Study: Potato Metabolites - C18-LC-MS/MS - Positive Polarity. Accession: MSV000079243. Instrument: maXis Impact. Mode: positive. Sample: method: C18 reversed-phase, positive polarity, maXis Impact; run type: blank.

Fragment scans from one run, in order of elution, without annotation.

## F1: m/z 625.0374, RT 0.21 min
Major (> 30 %): [622.029, 623.031]
Moderate (10–30 %): [540.006]
Minor (≤ 10 %): [477.988, 558.015, 455.987, 475.992, 393.969, 541.009]

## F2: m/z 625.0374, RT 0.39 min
Major (> 30 %): [622.028, 623.030]
Moderate (10–30 %): [540.005]
Minor (≤ 10 %): [477.988, 558.013, 541.007, 393.969]

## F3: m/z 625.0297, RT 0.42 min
Major (> 30 %): [622.028, 623.031]
Moderate (10–30 %): [540.005]
Minor (≤ 10 %): [477.987, 541.007, 558.016, 475.991]

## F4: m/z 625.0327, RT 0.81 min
Major (> 30 %): [622.029, 623.031]
Moderate (10–30 %): [540.004]
Minor (≤ 10 %): [477.988, 558.014, 393.970, 541.006, 475.992]

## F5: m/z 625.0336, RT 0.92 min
Major (> 30 %): [622.028, 623.031]
Moderate (10–30 %): [540.005]
Minor (≤ 10 %): [477.986, 393.969, 558.017, 541.007, 475.992]

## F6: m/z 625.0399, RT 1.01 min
Major (> 30 %): [622.029, 623.032]
Moderate (10–30 %): [540.005]
Minor (≤ 10 %): [477.987, 558.014, 541.007, 475.993, 393.968]

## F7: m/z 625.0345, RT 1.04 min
Major (> 30 %): [622.028, 623.031]
Moderate (10–30 %): [540.006]
Minor (≤ 10 %): [477.990, 558.017, 393.970, 541.008, 475.993]

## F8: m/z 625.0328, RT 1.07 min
Major (> 30 %): [622.028, 623.031]
Moderate (10–30 %): [540.006]
Minor (≤ 10 %): [477.989, 393.970, 475.992, 558.013, 541.010]

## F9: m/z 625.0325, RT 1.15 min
Major (> 30 %): [622.028, 623.030]
Moderate (10–30 %): [540.003]
Minor (≤ 10 %): [477.988, 558.013, 475.993]

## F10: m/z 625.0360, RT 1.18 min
Major (> 30 %): [622.028, 623.030]
Moderate (10–30 %): [540.004]
Minor (≤ 10 %): [477.987, 558.016, 541.006, 393.969, 455.985, 475.991]

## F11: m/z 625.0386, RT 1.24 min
Major (> 30 %): [622.029, 623.031]
Moderate (10–30 %): [540.006]
Minor (≤ 10 %): [477.988, 558.015, 541.006, 475.993]

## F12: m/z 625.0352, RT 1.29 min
Major (> 30 %): [622.028, 623.030]
Moderate (10–30 %): [540.004]
Minor (≤ 10 %): [558.015, 477.988]

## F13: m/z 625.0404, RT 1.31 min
Major (> 30 %): [622.028, 623.031]
Moderate (10–30 %): [540.005]
Minor (≤ 10 %): [477.988, 558.017, 393.970, 475.993]

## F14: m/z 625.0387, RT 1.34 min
Major (> 30 %): [622.029, 623.032]
Moderate (10–30 %): [540.004]
Minor (≤ 10 %): [558.017, 477.989, 393.968]

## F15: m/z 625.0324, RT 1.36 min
Major (> 30 %): [622.028, 623.031]
Moderate (10–30 %): [540.004]
Minor (≤ 10 %): [558.015, 477.990, 393.971, 455.987, 541.005, 475.992]

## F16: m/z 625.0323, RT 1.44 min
Major (> 30 %): [622.028, 623.031]
Moderate (10–30 %): [540.006]
Minor (≤ 10 %): [477.988, 558.015, 541.007, 393.969, 475.992, 455.985]

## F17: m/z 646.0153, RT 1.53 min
Major (> 30 %): [644.010]
Moderate (10–30 %): [405.748, 410.859, 644.085]
Minor (≤ 10 %): [407.845, 319.889, 347.187, 373.801, 410.988, 387.230, 405.876, 445.914, 321.980, 323.219, 270.893, 387.964, 487.325, 346.928, 462.987, 311.170]

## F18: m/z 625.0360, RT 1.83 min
Major (> 30 %): [622.028, 623.030]
Moderate (10–30 %): [540.006]
Minor (≤ 10 %): [477.988, 558.013, 475.992, 541.008, 393.970]

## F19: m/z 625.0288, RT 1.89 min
Major (> 30 %): [622.028, 623.031]
Moderate (10–30 %): [540.006]
Minor (≤ 10 %): [477.988, 558.015, 475.993, 413.976, 393.970, 455.986, 541.008]

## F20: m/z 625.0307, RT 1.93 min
Major (> 30 %): [622.028, 623.031]
Moderate (10–30 %): [540.006]
Minor (≤ 10 %): [477.987, 558.018, 393.970, 541.006, 475.991]

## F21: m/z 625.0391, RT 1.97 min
Major (> 30 %): [622.028, 623.031]
Moderate (10–30 %): [540.006]
Minor (≤ 10 %): [477.989, 541.008, 558.016, 475.994, 455.985]

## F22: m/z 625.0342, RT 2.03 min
Major (> 30 %): [622.028, 623.031]
Moderate (10–30 %): [540.006]
Minor (≤ 10 %): [477.988, 393.969, 558.016, 475.992, 541.008, 455.986]

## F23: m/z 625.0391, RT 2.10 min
Major (> 30 %): [622.028, 623.031]
Moderate (10–30 %): [540.005]
Minor (≤ 10 %): [477.989, 541.009, 558.017, 393.970, 475.990]

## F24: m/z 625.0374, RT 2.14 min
Major (> 30 %): [622.028, 623.031]
Moderate (10–30 %): [540.005]
Minor (≤ 10 %): [477.988, 558.016, 393.968, 455.986, 541.006, 475.993]

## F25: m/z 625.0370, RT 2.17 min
Major (> 30 %): [622.028, 623.032]
Moderate (10–30 %): [540.006]
Minor (≤ 10 %): [477.989, 558.015, 475.993, 415.972]

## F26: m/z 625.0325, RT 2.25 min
Major (> 30 %): [622.029, 623.030]
Moderate (10–30 %): [540.005]
Minor (≤ 10 %): [477.987, 558.015, 541.010, 475.992]

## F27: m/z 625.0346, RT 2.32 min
Major (> 30 %): [622.028, 623.031]
Moderate (10–30 %): [540.005]
Minor (≤ 10 %): [477.987, 541.004, 393.970, 475.993, 558.017]

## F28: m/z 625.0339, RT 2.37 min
Major (> 30 %): [622.028, 623.032]
Moderate (10–30 %): [540.004]
Minor (≤ 10 %): [477.988, 541.008, 475.992, 558.015]

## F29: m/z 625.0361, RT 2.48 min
Major (> 30 %): [622.028, 623.031]
Moderate (10–30 %): [540.005]
Minor (≤ 10 %): [477.989, 558.017, 393.970, 475.991, 541.007]

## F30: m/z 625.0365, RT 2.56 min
Major (> 30 %): [622.029, 623.031]
Moderate (10–30 %): [540.004]
Minor (≤ 10 %): [477.987, 558.016, 541.007, 393.969]
